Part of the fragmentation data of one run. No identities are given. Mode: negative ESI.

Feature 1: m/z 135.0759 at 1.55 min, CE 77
strong (>30%): 109.9421 135.0760
medium (5-30%): 61.9884
weak (<5%): 44.0540 65.0146 66.0098 79.9575 80.9653 89.0430 99.9258 106.0777 107.0504 114.1476

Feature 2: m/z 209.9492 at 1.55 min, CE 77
strong (>30%): 61.9884
medium (5-30%): 78.9591 124.9717 209.9491
weak (<5%): 81.9532 124.9798

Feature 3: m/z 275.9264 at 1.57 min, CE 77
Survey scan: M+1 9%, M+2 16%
strong (>30%): 61.9883
medium (5-30%): 80.9652 119.9471 121.9441 146.9589 166.0622 190.9485
weak (<5%): 194.0572

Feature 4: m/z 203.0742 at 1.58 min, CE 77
strong (>30%): 61.8859 79.9748 82.1146 150.0761

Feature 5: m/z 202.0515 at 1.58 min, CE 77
strong (>30%): 95.9408 101.9091 110.0275 120.0573 122.9325 196.8005

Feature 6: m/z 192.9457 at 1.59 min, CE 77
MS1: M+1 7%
strong (>30%): 148.9560
weak (<5%): 163.0275 192.9457

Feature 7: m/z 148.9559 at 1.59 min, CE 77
strong (>30%): 61.9883 63.9926 118.9078 121.0296
medium (5-30%): 41.9985 62.0129 79.9577 93.0347 101.0984 121.9916 136.9456

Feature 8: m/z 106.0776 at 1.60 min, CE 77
strong (>30%): 106.0777
medium (5-30%): 59.9966
weak (<5%): 50.9258 59.9240

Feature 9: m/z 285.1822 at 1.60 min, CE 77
strong (>30%): 59.0139 122.9759
medium (5-30%): 79.9574 94.9810 225.1610
weak (<5%): 61.9884 135.9452

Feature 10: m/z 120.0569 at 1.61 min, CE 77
strong (>30%): 120.0570
medium (5-30%): 91.0587
weak (<5%): 53.9716 60.9887 61.9884 62.9855 79.9575

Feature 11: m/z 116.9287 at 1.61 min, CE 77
strong (>30%): 116.9287
medium (5-30%): 99.9259

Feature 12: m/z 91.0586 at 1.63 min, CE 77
strong (>30%): 91.0586
weak (<5%): 51.0469 54.8908

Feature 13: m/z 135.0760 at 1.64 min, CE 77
strong (>30%): 109.9422 135.0760
medium (5-30%): 61.9884 66.0098 99.9259 107.0504
weak (<5%): 51.8977 65.0146 65.9986 79.9574 80.9654 92.0256 106.0777 108.0215

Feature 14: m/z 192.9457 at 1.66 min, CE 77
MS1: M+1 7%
strong (>30%): 148.9560
weak (<5%): 59.0140 111.0201 133.0508 163.0278 192.9462

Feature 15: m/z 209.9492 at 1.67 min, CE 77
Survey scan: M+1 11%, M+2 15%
strong (>30%): 61.9884
medium (5-30%): 78.9591 124.9717 209.9491
weak (<5%): 81.9533

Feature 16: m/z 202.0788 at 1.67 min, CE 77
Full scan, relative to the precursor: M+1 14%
strong (>30%): 48.8525 55.2107 76.0473 79.4700 114.6857 130.4828 135.1327 137.1770 154.5711

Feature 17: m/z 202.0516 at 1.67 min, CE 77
strong (>30%): 63.9518 105.1445 120.0571 125.8687 125.8760 145.9181 168.0822

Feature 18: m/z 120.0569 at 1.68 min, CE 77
strong (>30%): 120.0570
medium (5-30%): 91.0586
weak (<5%): 60.9858 61.9884 75.0636 79.9573

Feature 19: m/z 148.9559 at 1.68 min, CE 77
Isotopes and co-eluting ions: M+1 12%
strong (>30%): 61.9884 63.9926 79.9576 118.9080 121.0298
medium (5-30%): 59.0140 72.0509 80.9652 94.9812 121.9920 122.9761 137.8243 144.0646

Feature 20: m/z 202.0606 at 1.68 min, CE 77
strong (>30%): 48.5523 52.6676 54.3236 56.1023 76.6716 83.0110 171.1516 193.0534

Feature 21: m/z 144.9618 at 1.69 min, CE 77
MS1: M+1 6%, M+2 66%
strong (>30%): 50.9949 59.0139 79.8916 116.0433

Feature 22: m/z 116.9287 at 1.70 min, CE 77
strong (>30%): 116.9287
medium (5-30%): 99.9259

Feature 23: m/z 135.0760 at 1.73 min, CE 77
strong (>30%): 109.9422 135.0761
medium (5-30%): 61.9885 79.9574 80.9654 99.9261 107.0504
weak (<5%): 41.9985 55.0191 66.0099 106.0778 108.0216 121.8492

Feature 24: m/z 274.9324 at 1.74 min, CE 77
strong (>30%): 61.9884
medium (5-30%): 80.9652 119.9471 121.9441 146.9590 166.0622 190.9485 194.0572
weak (<5%): 85.0408 97.0406 139.0513

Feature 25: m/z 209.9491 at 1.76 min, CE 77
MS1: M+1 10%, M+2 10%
strong (>30%): 61.9884
medium (5-30%): 78.9591 124.9716 209.9491
weak (<5%): 81.9531

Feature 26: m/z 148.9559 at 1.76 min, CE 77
strong (>30%): 59.0140 61.9883 63.9926 118.9078 121.0297
medium (5-30%): 41.9986 42.0228 43.0003 61.0414 71.0530 79.9575 121.9918 122.9761

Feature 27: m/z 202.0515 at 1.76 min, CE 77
strong (>30%): 46.6587 46.7058 47.7349 47.8264 48.2248 58.0725 63.8453 80.7061 116.9285 120.0573 126.3065 134.3932

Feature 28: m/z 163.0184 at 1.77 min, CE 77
strong (>30%): 92.0506 134.0236
medium (5-30%): 90.0099 107.0126 117.0208 120.0456 136.0405
weak (<5%): 41.9985 45.9935 61.9884 64.0069 65.9986 66.0099 79.9574 117.9192 137.0110

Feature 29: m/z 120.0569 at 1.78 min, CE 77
strong (>30%): 120.0570
medium (5-30%): 61.9884 79.9574 91.0585
weak (<5%): 46.9199 55.8954 74.9669 75.0637 100.8897

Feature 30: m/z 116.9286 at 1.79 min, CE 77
strong (>30%): 116.9287
medium (5-30%): 99.9258
weak (<5%): 59.0139 71.0139

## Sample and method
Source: Mus musculus
MS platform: Thermo orbitrap exploris 240
Study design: Differentiated mouse brown adipocytes, control (empty vector) and MBC knockout, were traced with 13C-labelled branched-chain amino acids (Leu, Ile, Val) to follow carbon flux. Cells were collected at 2, 6 and 24 h after switching to the tracer medium, with unlabeled control cells.
Material: differentiated brown adipocytes
Genotype: control (empty vector)
Time: 24 h
Treatment: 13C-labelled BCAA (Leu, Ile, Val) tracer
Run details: Cell
Data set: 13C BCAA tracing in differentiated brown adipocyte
